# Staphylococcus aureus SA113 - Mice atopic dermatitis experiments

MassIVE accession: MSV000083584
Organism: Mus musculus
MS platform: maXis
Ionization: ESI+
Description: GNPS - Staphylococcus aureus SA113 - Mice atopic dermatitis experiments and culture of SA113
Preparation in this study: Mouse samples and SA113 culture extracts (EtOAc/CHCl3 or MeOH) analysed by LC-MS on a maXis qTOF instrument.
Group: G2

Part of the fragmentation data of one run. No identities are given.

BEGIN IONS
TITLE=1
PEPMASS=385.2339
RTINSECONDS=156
95.084 4
127.089 5
155.083 6
207.138 35
215.139 100
216.142 13
226.156 4
268.168 7
272.160 29
339.240 7
END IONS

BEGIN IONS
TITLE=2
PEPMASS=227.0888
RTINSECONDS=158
93.072 25
99.045 21
100.047 22
123.038 26
128.112 17
140.047 14
149.092 15
151.100 21
155.070 94
157.123 22
165.132 36
167.074 35
181.044 27
183.097 21
185.990 17
191.109 50
207.142 27
209.072 37
209.114 35
209.154 40
211.106 26
227.092 100
END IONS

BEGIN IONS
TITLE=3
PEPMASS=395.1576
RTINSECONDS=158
95.041 8
122.032 7
154.067 9
165.097 6
167.079 8
177.090 6
183.109 8
185.126 6
197.079 6
209.079 89
210.083 19
216.091 6
225.038 7
237.100 8
253.022 8
257.028 5
267.087 8
280.117 5
315.189 8
379.197 6
393.169 16
393.210 100
END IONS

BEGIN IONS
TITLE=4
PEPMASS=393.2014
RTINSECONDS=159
107.080 29
111.037 31
131.069 22
197.079 22
199.139 21
209.072 100
210.072 24
219.140 21
221.093 17
224.091 16
230.081 20
230.137 17
235.096 20
243.031 20
243.163 18
295.044 25
297.075 19
305.168 24
311.146 22
330.229 16
351.174 22
391.176 21
END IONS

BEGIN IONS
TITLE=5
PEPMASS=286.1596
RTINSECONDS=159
99.047 5
116.070 4
135.081 4
139.079 8
144.065 4
145.087 4
163.075 10
167.065 6
172.059 100
173.059 11
189.128 5
195.102 6
213.109 6
237.112 5
240.156 16
251.124 5
267.125 6
267.157 7
269.135 5
284.120 11
284.153 19
286.163 74
END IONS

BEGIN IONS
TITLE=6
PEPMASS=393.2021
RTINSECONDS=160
125.093 7
149.016 10
154.092 11
168.060 8
181.046 11
187.077 8
197.078 15
208.147 8
209.068 7
226.141 7
252.113 9
262.065 7
275.151 8
310.124 10
323.167 9
325.178 5
362.160 6
369.059 8
375.211 8
391.036 8
391.132 8
393.208 100
END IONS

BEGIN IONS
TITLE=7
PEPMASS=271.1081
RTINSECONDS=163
115.075 16
119.085 20
131.077 12
139.075 21
153.074 17
161.068 16
161.136 12
185.060 12
190.117 11
205.130 11
207.048 17
207.097 12
211.153 12
223.061 14
226.149 12
227.065 24
234.967 11
236.126 11
253.143 14
255.150 14
269.196 12
271.111 100
END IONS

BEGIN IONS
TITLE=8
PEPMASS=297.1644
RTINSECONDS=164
95.084 10
140.050 14
153.054 14
161.095 11
167.064 10
174.063 11
176.082 12
185.099 11
222.067 10
237.112 18
239.125 10
245.118 24
257.241 18
258.071 12
271.087 16
278.102 12
279.137 10
279.157 10
280.129 10
295.117 40
295.153 22
297.164 100
END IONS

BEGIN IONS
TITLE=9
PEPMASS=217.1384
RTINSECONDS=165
97.096 46
107.082 88
125.098 100
173.110 96
180.139 70
181.126 51
189.082 89
198.121 64
END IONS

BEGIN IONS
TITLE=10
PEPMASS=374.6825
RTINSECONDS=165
102.056 6
129.101 13
147.110 5
167.081 61
168.085 11
185.093 32
215.085 18
216.088 8
217.134 16
218.141 8
233.096 55
234.099 11
235.086 7
243.078 32
244.074 9
244.165 100
245.116 6
245.163 11
261.090 18
262.090 9
340.129 14
342.130 5
END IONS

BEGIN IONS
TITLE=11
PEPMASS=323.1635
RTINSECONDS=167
117.062 13
131.093 26
143.115 17
149.095 23
158.995 16
167.105 24
172.129 13
177.095 24
181.025 22
185.117 19
195.102 21
203.120 28
207.104 22
217.156 13
231.125 37
259.169 16
263.102 16
263.130 17
265.147 18
268.117 16
305.154 100
323.163 58
END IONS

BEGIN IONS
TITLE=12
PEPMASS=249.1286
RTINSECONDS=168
111.080 15
139.076 4
157.086 15
167.103 7
175.095 16
176.100 4
185.118 12
195.102 7
203.130 4
213.112 53
214.098 6
231.122 100
232.124 10
END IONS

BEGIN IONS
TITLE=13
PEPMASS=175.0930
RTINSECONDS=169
95.081 6
111.084 21
118.067 8
119.090 9
129.096 7
139.075 10
157.052 5
157.085 78
157.123 5
158.083 7
175.096 100
END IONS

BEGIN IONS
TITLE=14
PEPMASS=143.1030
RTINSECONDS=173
83.086 5
97.102 34
103.058 4
107.085 15
125.096 100
143.106 62
END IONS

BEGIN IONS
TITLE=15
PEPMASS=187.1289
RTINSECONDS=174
85.024 4
95.083 5
96.087 5
97.063 33
110.071 4
123.079 12
126.101 5
141.091 100
142.094 10
159.069 4
169.119 5
END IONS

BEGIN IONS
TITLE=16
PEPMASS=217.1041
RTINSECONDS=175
97.100 7
111.041 8
112.055 8
129.069 5
137.066 6
155.069 6
156.083 15
163.071 9
163.916 9
171.091 5
173.046 8
173.083 46
174.067 8
176.080 2
182.126 10
189.109 10
198.903 6
199.100 8
201.088 14
201.114 4
217.105 100
END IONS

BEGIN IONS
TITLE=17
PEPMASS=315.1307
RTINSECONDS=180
86.099 78
99.044 77
118.084 78
123.080 69
132.067 55
144.094 60
149.049 72
151.040 68
159.101 63
163.126 69
165.092 69
189.095 67
196.078 63
220.139 57
224.137 69
225.134 72
231.078 60
239.124 71
267.156 60
279.125 78
313.109 100
313.171 82
END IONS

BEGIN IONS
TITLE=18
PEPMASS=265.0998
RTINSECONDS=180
105.068 45
109.063 48
127.071 45
144.055 46
159.086 45
175.152 29
187.106 25
188.985 25
189.129 31
205.120 25
211.173 37
218.055 40
219.102 32
221.048 34
221.079 32
221.117 24
223.128 31
229.117 42
249.063 30
249.112 100
249.149 52
263.121 27
END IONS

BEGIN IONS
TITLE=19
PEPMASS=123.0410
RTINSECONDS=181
123.043 100
END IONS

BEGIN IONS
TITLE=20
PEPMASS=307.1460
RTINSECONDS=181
99.044 12
127.036 4
145.047 8
158.092 5
166.099 4
167.066 4
175.153 3
193.196 2
243.118 4
244.087 2
245.126 4
246.063 4
253.182 5
267.084 5
269.137 4
287.213 4
289.163 5
291.032 4
303.080 4
305.091 4
305.137 7
307.149 100
END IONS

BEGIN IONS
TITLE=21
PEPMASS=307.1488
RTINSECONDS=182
101.057 4
133.091 6
134.097 5
163.117 5
175.131 8
179.052 6
195.093 5
197.120 3
205.105 6
215.119 5
227.113 9
235.141 7
249.110 10
251.172 5
271.151 4
272.120 8
273.144 3
275.066 7
287.059 4
289.166 5
305.135 7
307.152 100
END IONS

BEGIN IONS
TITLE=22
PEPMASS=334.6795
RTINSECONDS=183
132.076 7
137.060 8
167.071 13
167.085 9
183.113 10
184.103 9
197.113 6
201.123 100
202.124 23
212.101 49
213.105 14
215.127 18
229.087 7
229.120 32
229.156 46
243.115 7
261.123 7
299.167 8
317.162 21
326.182 7
327.191 8
333.120 10
END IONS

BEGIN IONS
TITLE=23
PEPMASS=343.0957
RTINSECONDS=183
127.036 5
153.085 5
157.052 5
163.012 5
173.036 5
181.048 100
182.055 23
193.057 4
199.057 21
201.011 7
251.129 6
256.040 4
267.162 4
271.166 4
283.077 9
297.098 4
325.058 5
325.094 10
327.113 5
341.157 18
341.191 5
END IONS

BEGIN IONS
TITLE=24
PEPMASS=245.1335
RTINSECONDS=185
91.048 1
97.099 4
107.079 1
109.054 1
125.092 7
153.072 1
169.078 1
171.100 6
172.107 2
181.080 1
187.098 2
189.075 1
189.112 18
199.056 1
209.141 1
213.046 1
226.183 1
227.130 10
228.128 2
229.106 1
237.022 1
245.137 100
END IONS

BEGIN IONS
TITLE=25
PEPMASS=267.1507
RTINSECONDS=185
99.031 4
109.066 6
159.080 6
161.098 5
172.051 4
174.065 5
187.077 8
189.095 10
191.102 7
221.114 5
249.111 100
250.083 4
250.106 9
250.152 4
261.029 7
265.133 4
END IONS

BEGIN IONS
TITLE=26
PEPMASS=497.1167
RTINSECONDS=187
181.050 100
182.049 10
199.061 8
267.155 49
268.162 8
325.088 5
343.100 13
END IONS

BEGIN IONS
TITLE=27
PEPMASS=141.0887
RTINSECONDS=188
81.068 10
95.090 11
96.089 13
98.068 7
123.075 10
123.121 8
141.091 100
END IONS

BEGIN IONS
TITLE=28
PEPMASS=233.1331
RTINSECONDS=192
95.084 5
123.080 25
141.090 5
151.074 79
152.075 9
169.087 10
187.098 12
197.117 100
198.118 9
215.128 51
216.127 5
END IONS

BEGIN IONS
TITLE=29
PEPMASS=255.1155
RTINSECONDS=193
98.108 3
111.078 5
135.084 3
143.072 3
153.130 3
161.075 4
173.119 5
191.124 3
193.119 3
203.106 3
208.136 3
209.153 4
210.123 4
211.092 3
217.057 4
220.105 4
222.092 3
224.070 3
237.138 5
239.112 4
253.141 11
255.119 100
END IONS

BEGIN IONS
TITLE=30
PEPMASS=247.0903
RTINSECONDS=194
121.067 67
137.093 66
158.994 57
159.117 56
165.031 54
181.086 97
199.028 48
201.014 44
201.050 55
209.134 100
228.105 54
228.140 48
229.134 56
229.150 64
245.133 54
END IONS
